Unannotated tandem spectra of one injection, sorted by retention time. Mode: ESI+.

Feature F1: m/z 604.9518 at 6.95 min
peak_mz: 83.086 124.080 195.134 219.173 237.188 249.190 341.287 359.291 360.296 387.276 397.235 414.222 415.249 416.260 433.262 602.319
rel. int.: 13 10 12 13 11 10 22 100 35 10 13 13 33 16 34 11

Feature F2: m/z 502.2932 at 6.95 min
peak_mz: 397.243 398.245 415.252 416.257 417.258 433.263 434.265 435.273 451.272 452.278 453.279 455.261 483.351 499.378 500.382
rel. int.: 31 8 44 17 3 68 22 4 100 29 6 2 2 3 3

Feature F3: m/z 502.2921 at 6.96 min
peak_mz: 377.094 397.241 398.243 402.246 415.253 416.258 417.255 433.205 433.262 434.266 435.267 451.275 452.276 453.279 459.287 469.283 469.368 471.280 499.341 499.374 500.341 500.385
rel. int.: 2 32 13 2 65 15 3 3 90 27 4 100 26 5 3 7 4 2 4 11 2 4

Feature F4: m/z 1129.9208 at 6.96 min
peak_mz: 135.116 149.133 223.169 341.284 359.295 360.296 736.596 753.592 758.370
rel. int.: 6 7 6 5 100 24 5 12 5

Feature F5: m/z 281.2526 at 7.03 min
peak_mz: 67.057 69.033 79.055 81.071 83.048 91.055 93.070 95.086 97.030 107.085 109.065 109.101 111.045 121.064 123.079 125.059 125.096 135.118 211.170 212.172 225.186 226.188
rel. int.: 11 17 17 16 10 18 12 23 33 18 27 12 9 9 9 14 9 14 100 14 54 14

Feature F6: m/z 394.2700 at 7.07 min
peak_mz: 105.067 107.086 133.100 135.117 147.120 149.136 150.134 161.132 175.149 176.150 181.125 201.164 219.176 229.164 229.197 243.213 247.172 321.261 339.265 357.278 358.285 387.258
rel. int.: 9 9 15 41 25 15 9 28 16 10 11 9 11 9 12 13 12 18 30 100 23 9

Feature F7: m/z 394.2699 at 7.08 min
peak_mz: 93.069 133.102 134.137 147.117 149.014 175.153 215.182 331.183 339.272 357.284 358.283
rel. int.: 23 41 30 35 28 30 22 22 23 100 27

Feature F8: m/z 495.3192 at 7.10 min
peak_mz: 95.083 97.103 98.984 112.118 121.101 155.011 157.012 173.020 229.049 294.127 327.190 413.235 431.244 432.255 435.225 449.259 450.265 451.263 453.247
rel. int.: 5 8 57 5 5 100 7 8 7 5 5 21 39 8 6 72 19 8 5

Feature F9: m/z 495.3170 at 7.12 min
peak_mz: 95.085 98.985 109.102 111.116 121.102 155.011 156.015 173.018 189.090 229.048 413.234 431.248 437.260 449.261 451.262 481.322
rel. int.: 4 44 8 4 4 100 9 9 4 9 20 27 4 42 5 5

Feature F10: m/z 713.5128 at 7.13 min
peak_mz: 323.252 339.220 357.231 357.275 358.234 375.242 376.245 377.250 413.239 414.241 415.216 431.254 432.246 449.254 450.256 677.439 695.440
rel. int.: 5 71 100 6 21 56 18 6 16 5 6 6 5 33 10 5 6

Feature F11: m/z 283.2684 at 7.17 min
peak_mz: 67.055 69.070 71.086 79.054 81.070 83.049 83.086 91.054 93.070 94.074 95.085 97.065 97.101 105.070 107.086 109.101 111.081 121.101 123.116 135.117 149.133 281.247
rel. int.: 42 83 11 81 75 15 82 41 100 12 75 53 33 11 58 35 19 37 11 39 27 13

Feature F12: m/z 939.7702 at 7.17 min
peak_mz: 339.220 345.237 357.228 375.243 639.487 640.490 641.495
rel. int.: 3 4 6 4 100 36 11

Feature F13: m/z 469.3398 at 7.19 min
peak_mz: 95.086 105.069 119.086 121.102 135.121 147.120 149.096 161.131 165.126 173.130 175.148 177.126 189.164 199.145 217.160 317.211 318.213 321.210 339.219 357.229 423.327 467.349
rel. int.: 54 34 48 38 46 33 59 46 33 34 100 37 65 49 88 62 51 50 50 86 82 98

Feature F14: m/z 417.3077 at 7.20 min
peak_mz: 81.071 137.060 138.064 149.095 151.076 165.092 175.080 177.092 178.093 190.097 191.106 205.123 207.104 231.139 321.210 339.219 340.223 357.231 358.237
rel. int.: 5 100 7 10 5 17 5 11 5 5 7 5 8 6 22 62 5 22 4

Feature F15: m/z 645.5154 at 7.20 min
peak_mz: 335.186 344.220 345.237 346.244 347.240 360.249 361.225 362.230 375.244 447.205 467.344 468.354
rel. int.: 5 6 100 22 8 8 10 6 6 8 5 6

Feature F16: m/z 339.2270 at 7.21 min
peak_mz: 139.006 157.022 321.211 322.219
rel. int.: 21 11 100 22

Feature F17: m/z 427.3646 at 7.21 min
peak_mz: 95.085 105.069 109.102 121.102 123.116 131.087 133.102 135.116 147.119 149.096 161.131 165.091 175.150 189.163 199.144 201.164 321.210 322.211 339.221 340.230 357.232 412.286
rel. int.: 11 6 13 14 6 7 10 12 9 8 7 10 9 6 6 9 48 8 100 19 51 8

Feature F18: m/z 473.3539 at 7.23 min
peak_mz: 121.102 174.133 225.144 245.191 339.222 343.214 345.240 455.234 470.335 471.330
rel. int.: 43 35 23 25 41 23 36 22 100 39

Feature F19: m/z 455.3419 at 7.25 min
peak_mz: 177.165 211.081 215.180 395.257 396.254 411.224 412.228 417.238 418.236 429.235 430.241 447.247 448.243
rel. int.: 6 4 5 25 7 23 8 100 24 21 6 54 17

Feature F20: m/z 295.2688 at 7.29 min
peak_mz: 67.054 69.069 79.054 81.069 83.049 95.087 99.046 121.101 131.083 133.100 135.084 135.115 151.114 211.168 223.170 225.185 226.194 239.200
rel. int.: 19 15 24 20 17 42 28 15 21 16 16 28 14 18 17 100 26 84

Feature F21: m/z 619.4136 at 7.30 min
peak_mz: 267.936 269.936 289.944 292.919 309.944 321.236 331.954 353.953 393.973 413.982 415.970 417.233 455.986 457.986 475.992 477.988 478.989 520.007 540.006 541.013 558.018 559.028
rel. int.: 3 4 7 3 3 4 3 3 21 11 6 3 15 3 12 34 3 4 100 14 29 5

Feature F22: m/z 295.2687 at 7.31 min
peak_mz: 67.055 81.071 83.050 83.086 93.070 95.086 105.070 107.086 109.063 109.100 111.045 111.082 113.057 119.086 123.118 127.068 135.118 197.149 225.186 226.190 239.198 240.205
rel. int.: 18 29 19 17 50 65 24 27 32 30 18 23 23 20 20 23 32 17 100 29 89 21

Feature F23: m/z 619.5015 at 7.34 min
peak_mz: 321.240 322.244 323.247 540.005
rel. int.: 100 22 2 2

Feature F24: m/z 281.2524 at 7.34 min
peak_mz: 67.054 68.059 71.085 77.039 79.054 81.070 83.085 85.066 91.055 93.069 95.049 95.086 97.063 97.101 105.069 107.085 109.101 119.085 121.104 123.118 133.103 137.095
rel. int.: 17 7 23 11 26 100 13 5 30 15 5 68 5 5 26 16 21 14 7 24 8 8

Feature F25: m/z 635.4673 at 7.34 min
peak_mz: 321.243 337.205 338.208 343.225 355.216 356.218 357.224 373.227 374.230 633.420
rel. int.: 3 36 9 4 100 17 2 64 16 2

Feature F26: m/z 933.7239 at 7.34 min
peak_mz: 343.222 355.217 373.229 635.457 636.461 637.463
rel. int.: 19 2 3 100 37 9

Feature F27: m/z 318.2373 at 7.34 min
peak_mz: 69.072 81.069 93.073 95.086 107.084 109.102 111.117 119.086 121.101 123.116 133.102 137.095 141.127 147.116 149.133 151.110 161.133 165.129 171.072 215.094 235.245 253.252
rel. int.: 9 40 10 16 12 24 16 14 10 30 22 9 100 14 11 11 15 10 13 10 15 38

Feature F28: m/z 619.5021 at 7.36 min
peak_mz: 321.240 322.244 323.247 477.990 540.004 558.020
rel. int.: 100 22 3 4 12 3

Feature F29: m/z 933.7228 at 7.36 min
peak_mz: 343.222 355.218 635.455 636.459 637.464 638.460 641.470
rel. int.: 10 2 100 34 10 2 2

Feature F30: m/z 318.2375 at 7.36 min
peak_mz: 81.071 83.085 95.086 96.996 97.101 109.102 113.059 123.116 133.098 135.117 141.132 151.147 165.090 187.063 207.178 246.226 263.240 299.260
rel. int.: 50 84 96 65 78 100 66 48 42 64 83 55 42 43 59 45 68 67

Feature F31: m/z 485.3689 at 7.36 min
peak_mz: 123.041 166.094 187.037 321.277 322.280 337.201 355.218 373.233 447.243
rel. int.: 25 23 19 67 25 27 100 47 20

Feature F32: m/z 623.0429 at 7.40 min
peak_mz: 289.948 291.938 321.240 322.243 331.955 351.961 393.972 413.977 415.972 455.990 457.978 475.995 477.991 478.992 540.007 541.008 558.019
rel. int.: 5 6 42 11 6 8 23 11 11 13 5 13 32 4 100 8 32

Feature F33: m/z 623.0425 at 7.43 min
peak_mz: 289.950 291.938 321.241 331.954 351.961 353.954 373.963 393.969 413.976 415.972 455.988 457.986 475.994 477.988 540.007 541.007 558.017 559.028
rel. int.: 5 5 7 7 8 5 6 18 14 14 26 6 18 39 100 10 36 5

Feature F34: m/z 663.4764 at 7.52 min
peak_mz: 540.839 663.467
rel. int.: 4 100

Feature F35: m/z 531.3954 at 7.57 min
peak_mz: 279.039 311.191 349.186 416.125 443.255 461.255 531.388
rel. int.: 2 2 3 2 4 2 100

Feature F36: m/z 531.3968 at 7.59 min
peak_mz: 129.073 301.309 349.183 443.250
rel. int.: 90 78 78 100

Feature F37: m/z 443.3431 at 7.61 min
peak_mz: 95.085 121.100 133.099 149.095 151.113 162.136 165.091 173.129 189.163 261.129
rel. int.: 15 15 16 15 13 13 100 14 16 13

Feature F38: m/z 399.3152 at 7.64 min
peak_mz: 311.293 339.221
rel. int.: 100 44

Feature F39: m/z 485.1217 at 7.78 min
peak_mz: 90.974 375.176 482.371 483.344
rel. int.: 31 100 88 50

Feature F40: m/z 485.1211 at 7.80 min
peak_mz: 189.164 319.109 329.175 375.174 395.326 431.243 482.268 483.262 483.352
rel. int.: 33 22 20 100 23 32 19 22 30

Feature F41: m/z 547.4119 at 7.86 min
peak_mz: 131.068 147.085 196.978 239.068 293.146 293.179 294.183 311.190 312.192 329.201 330.206 493.273 523.260 545.390
rel. int.: 7 5 6 5 7 80 15 100 17 65 18 7 8 13

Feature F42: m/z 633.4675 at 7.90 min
peak_mz: 260.139 353.236 631.463
rel. int.: 56 64 100

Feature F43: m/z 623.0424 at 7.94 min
peak_mz: 125.992 269.934 289.943 290.927 331.953 351.963 353.962 373.965 391.975 393.972 413.975 415.975 455.988 457.982 475.991 477.989 540.006 541.012 558.016
rel. int.: 5 4 7 4 7 6 5 5 5 17 13 12 15 8 14 32 100 12 38

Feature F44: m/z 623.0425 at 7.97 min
peak_mz: 290.926 331.956 393.969 395.969 413.978 415.972 455.985 457.982 475.994 477.989 540.007 541.006 558.016
rel. int.: 5 7 16 4 11 11 17 6 19 28 100 8 28

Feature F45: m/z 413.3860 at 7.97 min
peak_mz: 105.067 121.101 135.115 137.132 147.121 149.097 175.111 175.149 176.112 187.115 189.126 190.134 211.122 313.204 331.216 411.300
rel. int.: 5 8 5 6 5 100 16 4 4 5 50 5 6 5 6 16

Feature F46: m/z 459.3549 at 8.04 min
peak_mz: 69.071 93.071 95.084 96.091 135.077 137.061 149.094 165.092 166.093 171.119 173.133 177.091 189.131 190.097 191.106 203.107 203.140 205.121 219.138 225.045 226.048 457.350
rel. int.: 7 7 6 6 6 6 7 100 7 6 7 15 6 6 12 8 11 21 8 8 6 72

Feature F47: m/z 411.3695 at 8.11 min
peak_mz: 81.070 95.086 105.069 107.086 109.102 119.084 121.101 123.117 131.085 133.100 135.116 145.102 147.116 149.133 161.132 163.147 175.150 187.149 189.163 191.178 201.162 203.181
rel. int.: 32 61 37 46 100 56 58 37 19 82 42 28 31 36 52 29 42 20 25 28 25 42

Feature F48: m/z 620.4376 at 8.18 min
peak_mz: 161.134 267.942 268.985 287.948 290.927 309.954 331.956 351.958 352.949 393.970 413.975 414.298 415.971 455.987 457.982 475.994 477.989 478.966 540.005 541.011 558.017 602.014
rel. int.: 3 4 4 3 3 3 8 7 4 12 8 4 9 15 4 18 26 3 100 11 15 3

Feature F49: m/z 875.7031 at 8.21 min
peak_mz: 449.341 450.343 451.346 467.350 468.354 469.357
rel. int.: 100 26 6 92 27 6

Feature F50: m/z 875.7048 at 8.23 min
peak_mz: 449.339 450.343 451.348 467.349 468.353 469.357
rel. int.: 100 32 5 92 27 3

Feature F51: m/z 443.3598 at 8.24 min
peak_mz: 81.071 97.101 121.100 137.094 149.096 150.100 163.115 165.090 166.094 175.113 177.097 189.160 191.106 203.110 203.143 205.122 217.120 219.136 371.292 427.357 441.260
rel. int.: 11 7 7 5 56 7 6 100 16 10 8 5 9 10 9 6 9 6 5 15 6

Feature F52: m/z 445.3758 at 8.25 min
peak_mz: 83.086 107.086 109.100 121.100 137.133 139.076 140.080 145.101 149.097 150.101 165.090 175.074 177.091 177.130 179.108 191.107 203.109 203.146 205.124 231.141 245.157 412.332
rel. int.: 7 8 7 8 6 7 6 6 58 10 100 6 15 9 5 13 12 7 36 5 6 5

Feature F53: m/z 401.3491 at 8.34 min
peak_mz: 109.067 117.960 137.060 138.062 159.080 163.076 177.093 191.107 192.109 283.265
rel. int.: 19 8 100 12 8 13 19 9 7 5

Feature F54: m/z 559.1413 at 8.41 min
peak_mz: 123.125 189.058 223.061 267.000 301.211 329.131
rel. int.: 69 63 86 65 100 66

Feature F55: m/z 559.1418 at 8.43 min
peak_mz: 73.046 90.973 109.071 132.987 209.025 223.066 225.061 226.958 227.036 242.846 268.995 282.053 286.012 287.005 288.006 305.014 356.076 357.067
rel. int.: 44 37 33 30 33 56 54 33 48 34 29 43 31 44 31 28 29 100

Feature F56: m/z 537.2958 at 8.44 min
peak_mz: 73.048 149.044 223.063 225.042 267.001 281.052 285.011 286.011 299.064 355.070 356.063 359.033 371.100 436.261 437.280 449.236 450.245 507.272 508.245 509.290 510.288 535.271
rel. int.: 9 7 28 27 14 10 18 6 15 38 8 10 8 7 13 13 6 8 8 32 11 100

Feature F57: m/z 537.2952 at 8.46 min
peak_mz: 91.059 207.035 223.063 225.044 266.999 281.054 285.009 286.009 299.060 355.070 356.068 435.225 437.272 438.271 449.237 462.240 507.273 508.250 509.247 509.293 510.286 535.274
rel. int.: 9 13 13 19 8 10 23 11 15 42 13 12 33 11 22 9 21 20 9 48 16 100

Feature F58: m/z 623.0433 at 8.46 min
peak_mz: 289.949 291.939 331.951 393.971 395.964 413.976 415.973 455.988 475.993 477.990 540.006 541.014 558.015
rel. int.: 6 6 6 15 6 8 11 12 19 29 100 13 23

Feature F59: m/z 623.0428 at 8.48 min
peak_mz: 269.935 287.949 290.926 331.953 351.964 353.958 393.969 413.975 415.972 455.990 457.982 475.993 477.991 478.986 540.006 541.007 542.011 558.015
rel. int.: 4 4 4 6 4 5 19 11 14 19 7 19 40 6 100 16 6 30

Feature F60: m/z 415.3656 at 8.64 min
peak_mz: 81.073 93.071 151.075 152.079 159.129 161.133 191.108
rel. int.: 6 7 100 15 5 9 14

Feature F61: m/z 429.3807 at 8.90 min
peak_mz: 137.098 163.074 165.091 166.095 205.120 427.298
rel. int.: 11 2 100 15 6 3

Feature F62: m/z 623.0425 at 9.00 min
peak_mz: 125.992 223.066 289.937 291.933 331.957 352.944 355.070 393.968 413.978 415.973 455.988 457.989 475.995 477.989 540.007 541.015 558.020 559.023
rel. int.: 8 5 5 5 11 5 8 14 15 10 14 5 17 34 100 8 38 5

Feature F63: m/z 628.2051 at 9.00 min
peak_mz: 73.050 149.045 223.064 224.066 225.040 281.049 285.009 286.009 297.080 299.061 300.063 301.060 355.071 356.068 357.067 359.028 360.030 361.019 371.106 429.095 430.080 625.028
rel. int.: 9 8 59 12 15 16 38 13 7 35 6 8 100 34 24 28 11 7 18 10 9 8

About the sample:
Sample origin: Homo sapiens
Mass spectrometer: maXis
Preparation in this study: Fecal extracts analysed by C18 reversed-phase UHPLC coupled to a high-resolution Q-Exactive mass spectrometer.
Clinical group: ulcerative colitis
Material: feces
Data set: IBD Severity Part 2 Human Samples
Tags: Human, IBD, Fecal, Serum
